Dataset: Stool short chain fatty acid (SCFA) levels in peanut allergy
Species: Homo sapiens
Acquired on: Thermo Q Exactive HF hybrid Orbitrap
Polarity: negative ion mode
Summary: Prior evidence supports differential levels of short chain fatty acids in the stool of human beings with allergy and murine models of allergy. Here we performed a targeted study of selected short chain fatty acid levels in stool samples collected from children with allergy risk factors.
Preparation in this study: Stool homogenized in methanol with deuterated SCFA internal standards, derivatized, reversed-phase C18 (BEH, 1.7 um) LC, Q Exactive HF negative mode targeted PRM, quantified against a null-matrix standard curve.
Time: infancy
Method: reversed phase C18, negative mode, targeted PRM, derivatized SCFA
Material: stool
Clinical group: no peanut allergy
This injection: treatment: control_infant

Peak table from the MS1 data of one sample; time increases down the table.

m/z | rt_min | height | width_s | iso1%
344.1115 | 8.80 | 4.4e4 | 9 | -
233.9845 | 8.80 | 4.1e4 | 8 | -
357.1432 | 8.80 | 4.0e4 | 7 | -
185.0676 | 8.80 | 3.4e4 | 3 | -
183.0769 | 8.80 | 3.3e4 | 2 | -
218.0568 | 8.80 | 3.8e4 | 5 | -
321.1317 | 8.80 | 3.8e4 | 4 | -
229.0919 | 8.81 | 4.5e4 | 5 | -
290.1162 | 8.81 | 3.9e4 | 10 | -
263.1151 | 8.81 | 3.9e4 | 5 | -
423.0831 | 8.81 | 3.7e4 | 3 | -
164.9562 | 8.82 | 3.7e4 | 10 | -
324.1326 | 8.82 | 3.4e4 | 3 | -
308.0905 | 8.82 | 3.3e4 | 3 | -
200.0825 | 8.83 | 3.8e4 | 3 | -
266.1049 | 8.84 | 4.9e4 | 14 | -
199.0831 | 8.84 | 4.4e4 | 11 | -
344.1478 | 8.84 | 3.9e4 | 10 | -
202.0810 | 8.84 | 3.8e4 | 6 | -
279.0849 | 8.84 | 3.6e4 | 3 | -
281.0795 | 8.84 | 4.3e4 | 5 | -
322.1423 | 8.84 | 4.1e4 | 7 | -
238.1097 | 8.84 | 4.0e4 | 3 | -
177.0663 | 8.85 | 4.7e4 | 14 | -
198.0668 | 8.85 | 4.7e4 | 6 | -
381.1433 | 8.85 | 3.6e4 | 3 | -
329.1370 | 8.85 | 4.3e4 | 6 | -
332.1116 | 8.85 | 4.2e4 | 7 | -
240.0739 | 8.85 | 3.4e4 | 4 | -
243.0636 | 8.85 | 3.1e4 | 2 | -
348.1329 | 8.86 | 4.8e4 | 12 | -
417.1170 | 8.86 | 4.1e4 | 4 | -
349.1171 | 8.86 | 3.9e4 | 12 | -
281.0898 | 8.86 | 3.9e4 | 3 | -
358.1273 | 8.86 | 4.7e4 | 3 | -
251.0687 | 8.86 | 4.7e4 | 23 | -
362.1487 | 8.86 | 4.1e4 | 5 | -
378.1436 | 8.86 | 3.8e4 | 13 | -
357.1433 | 8.86 | 3.7e4 | 3 | -
172.0720 | 8.86 | 3.6e4 | 4 | -
305.1369 | 8.86 | 3.4e4 | 3 | -
176.0225 | 8.87 | 4.4e4 | 9 | -
161.0559 | 8.87 | 4.3e4 | 22 | -
303.9137 | 8.88 | 3.7e4 | 11 | -
233.1154 | 8.89 | 4.6e4 | 7 | -
209.0829 | 8.89 | 3.8e4 | 5 | -
324.1327 | 8.89 | 4.0e4 | 13 | -
337.1534 | 8.89 | 3.7e4 | 8 | -
319.1063 | 8.89 | 3.5e4 | 2 | -
173.9255 | 8.90 | 4.2e4 | 9 | -
310.1165 | 8.91 | 4.0e4 | 14 | -
213.0629 | 8.91 | 4.0e4 | 5 | -
251.0900 | 8.91 | 3.4e4 | 6 | -
273.0744 | 8.92 | 3.9e4 | 4 | -
202.0810 | 8.92 | 3.8e4 | 4 | -
344.1115 | 8.92 | 3.8e4 | 8 | -
242.1159 | 8.92 | 3.5e4 | 2 | -
300.1104 | 8.93 | 5.0e4 | 23 | -
255.1102 | 8.93 | 4.8e4 | 4 | -
352.1277 | 8.93 | 4.5e4 | 9 | -
358.1273 | 8.93 | 4.2e4 | 4 | -
356.1479 | 8.93 | 4.1e4 | 6 | -
354.1435 | 8.93 | 4.0e4 | 2 | -
175.0507 | 8.93 | 3.9e4 | 1 | -
249.0632 | 8.93 | 3.7e4 | 2 | -
360.1430 | 8.93 | 3.4e4 | 3 | -
194.9238 | 8.93 | 3.7e4 | 7 | -
234.0882 | 8.93 | 2.6e4 | 3 | -
259.1313 | 8.95 | 3.2e4 | 2 | -
238.1097 | 8.95 | 3.7e4 | 2 | -
199.0388 | 8.95 | 3.2e4 | 1 | -
277.0094 | 8.96 | 4.2e4 | 8 | -
182.0928 | 8.96 | 4.3e4 | 5 | -
281.0795 | 8.96 | 4.0e4 | 2 | -
341.1118 | 8.97 | 4.0e4 | 2 | -
199.0821 | 8.97 | 4.9e4 | 8 | -
233.9845 | 8.97 | 3.9e4 | 8 | -
188.0673 | 8.97 | 3.6e4 | 4 | -
321.1318 | 8.97 | 4.5e4 | 9 | -
358.1273 | 8.97 | 4.1e4 | 5 | -
337.1534 | 8.97 | 4.0e4 | 8 | -
170.0352 | 8.97 | 3.8e4 | 9 | -
367.1275 | 8.98 | 4.9e4 | 9 | -
163.0983 | 8.99 | 4.4e4 | 1 | -
176.0225 | 8.99 | 4.1e4 | 4 | -
172.0720 | 8.99 | 4.1e4 | 6 | -
296.1001 | 8.99 | 3.7e4 | 2 | -
249.0741 | 8.99 | 3.4e4 | 5 | -
279.0849 | 8.99 | 3.8e4 | 8 | -
380.1593 | 8.99 | 3.0e4 | 3 | -
230.0783 | 9.00 | 4.1e4 | 3 | -
345.1318 | 9.01 | 4.0e4 | 5 | -
280.1318 | 9.01 | 4.4e4 | 17 | -
161.0559 | 9.01 | 3.9e4 | 6 | -
281.0794 | 9.01 | 3.7e4 | 2 | -
202.0813 | 9.01 | 3.6e4 | 3 | -
221.0870 | 9.01 | 3.5e4 | 2 | -
295.1313 | 9.02 | 4.4e4 | 6 | -
200.0825 | 9.02 | 4.1e4 | 3 | -
213.0628 | 9.02 | 3.6e4 | 2 | -
212.9826 | 9.03 | 3.7e4 | 5 | -
164.9562 | 9.03 | 3.6e4 | 5 | -
180.0884 | 9.04 | 4.6e4 | 20 | -
281.0897 | 9.05 | 4.9e4 | 15 | -
362.1486 | 9.05 | 3.9e4 | 2 | -
211.0390 | 9.05 | 4.7e4 | 9 | -
308.1004 | 9.05 | 4.3e4 | 5 | -
172.0720 | 9.05 | 4.3e4 | 4 | -
299.1012 | 9.05 | 4.1e4 | 6 | -
233.9845 | 9.05 | 3.9e4 | 3 | -
349.1532 | 9.05 | 3.6e4 | 3 | -
231.0630 | 9.06 | 4.9e4 | 7 | -
203.9372 | 9.06 | 3.8e4 | 4 | -
291.0850 | 9.06 | 3.7e4 | 3 | -
229.1092 | 9.07 | 5.0e4 | 3 | -
255.1101 | 9.07 | 4.8e4 | 10 | -
202.0820 | 9.07 | 4.1e4 | 2 | -
163.0253 | 9.08 | 4.9e4 | 10 | -
259.1314 | 9.08 | 4.2e4 | 6 | -
198.0668 | 9.08 | 4.5e4 | 6 | -
350.1485 | 9.10 | 4.9e4 | 11 | -
279.1212 | 9.10 | 4.4e4 | 7 | -
378.1436 | 9.10 | 3.9e4 | 12 | -
354.1432 | 9.10 | 3.9e4 | 2 | -
262.0848 | 9.11 | 4.6e4 | 11 | -
281.1268 | 9.11 | 4.5e4 | 10 | -
188.0226 | 9.11 | 4.4e4 | 16 | -
308.1004 | 9.11 | 4.1e4 | 4 | -
310.1166 | 9.12 | 5.0e4 | 16 | -
299.1010 | 9.12 | 4.9e4 | 8 | -
290.1010 | 9.12 | 4.8e4 | 13 | -
357.1431 | 9.12 | 4.8e4 | 12 | -
298.1423 | 9.12 | 4.8e4 | 11 | -
352.1278 | 9.12 | 4.6e4 | 11 | -
182.0928 | 9.12 | 4.6e4 | 12 | -
295.1313 | 9.12 | 4.5e4 | 9 | -
364.1281 | 9.12 | 4.5e4 | 9 | -
276.0740 | 9.12 | 4.5e4 | 3 | -
360.1429 | 9.12 | 4.4e4 | 2 | -
273.0744 | 9.12 | 4.2e4 | 7 | -
274.1312 | 9.12 | 4.1e4 | 5 | -
370.1270 | 9.13 | 4.4e4 | 2 | -
208.0916 | 9.13 | 4.2e4 | 3 | -
189.0605 | 9.13 | 4.2e4 | 15 | -
188.0674 | 9.14 | 4.5e4 | 6 | -
367.1275 | 9.17 | 4.8e4 | 10 | -
259.1314 | 9.17 | 4.7e4 | 14 | -
322.1423 | 9.17 | 4.6e4 | 13 | -
151.0252 | 9.17 | 4.2e4 | 3 | -
221.0870 | 9.17 | 4.1e4 | 4 | -
211.0389 | 9.17 | 4.0e4 | 5 | -
318.1110 | 9.17 | 4.0e4 | 3 | -
334.1171 | 9.19 | 4.9e4 | 11 | -
362.1486 | 9.20 | 4.9e4 | 12 | -
350.1485 | 9.20 | 4.8e4 | 13 | -
354.1434 | 9.20 | 4.6e4 | 4 | -
320.1113 | 9.20 | 4.4e4 | 3 | -
175.0507 | 9.20 | 4.2e4 | 3 | -
233.1154 | 9.21 | 4.8e4 | 15 | -
341.1118 | 9.21 | 4.4e4 | 11 | -
188.0226 | 9.21 | 4.3e4 | 4 | -
349.1171 | 9.21 | 4.1e4 | 6 | -
353.1121 | 9.21 | 4.0e4 | 3 | -
296.1002 | 9.22 | 4.5e4 | 4 | -
256.1032 | 9.22 | 4.3e4 | 6 | -
329.1369 | 9.22 | 4.2e4 | 14 | -
229.1205 | 9.22 | 4.1e4 | 4 | -
161.0654 | 9.22 | 3.9e4 | 7 | -
160.0871 | 9.22 | 3.9e4 | 6 | -
274.1312 | 9.22 | 3.8e4 | 4 | -
334.1271 | 9.22 | 5.0e4 | 5 | -
345.1319 | 9.22 | 4.7e4 | 10 | -
276.0742 | 9.22 | 4.4e4 | 5 | -
344.1114 | 9.22 | 4.3e4 | 7 | -
175.9587 | 9.22 | 4.2e4 | 10 | -
233.9845 | 9.22 | 3.7e4 | 4 | -
378.1436 | 9.24 | 4.8e4 | 11 | -
203.9363 | 9.24 | 3.5e4 | 6 | -
171.0402 | 9.25 | 3.8e4 | 5 | -
225.0547 | 9.26 | 3.3e4 | 3 | -
241.0499 | 9.26 | 5.0e4 | 5 | -
255.1102 | 9.27 | 5.0e4 | 7 | -
324.1325 | 9.27 | 4.3e4 | 7 | -
319.1064 | 9.28 | 4.2e4 | 5 | -
188.0673 | 9.28 | 3.7e4 | 3 | -
274.1312 | 9.28 | 3.4e4 | 2 | -
163.0253 | 9.28 | 4.9e4 | 8 | -
454.2896 | 9.28 | 4.7e4 | 4 | -
164.9562 | 9.28 | 3.6e4 | 3 | -
329.1370 | 9.30 | 4.9e4 | 3 | -
364.1280 | 9.30 | 4.7e4 | 5 | -
310.1164 | 9.30 | 4.6e4 | 3 | -
349.1170 | 9.30 | 4.0e4 | 4 | -
367.1275 | 9.31 | 4.9e4 | 9 | -
156.0307 | 9.31 | 4.9e4 | 2 | -
231.0632 | 9.31 | 4.4e4 | 8 | -
199.0833 | 9.31 | 4.3e4 | 1 | -
321.1316 | 9.31 | 4.2e4 | 2 | -
357.1433 | 9.31 | 4.0e4 | 9 | -
221.0870 | 9.31 | 3.7e4 | 2 | -
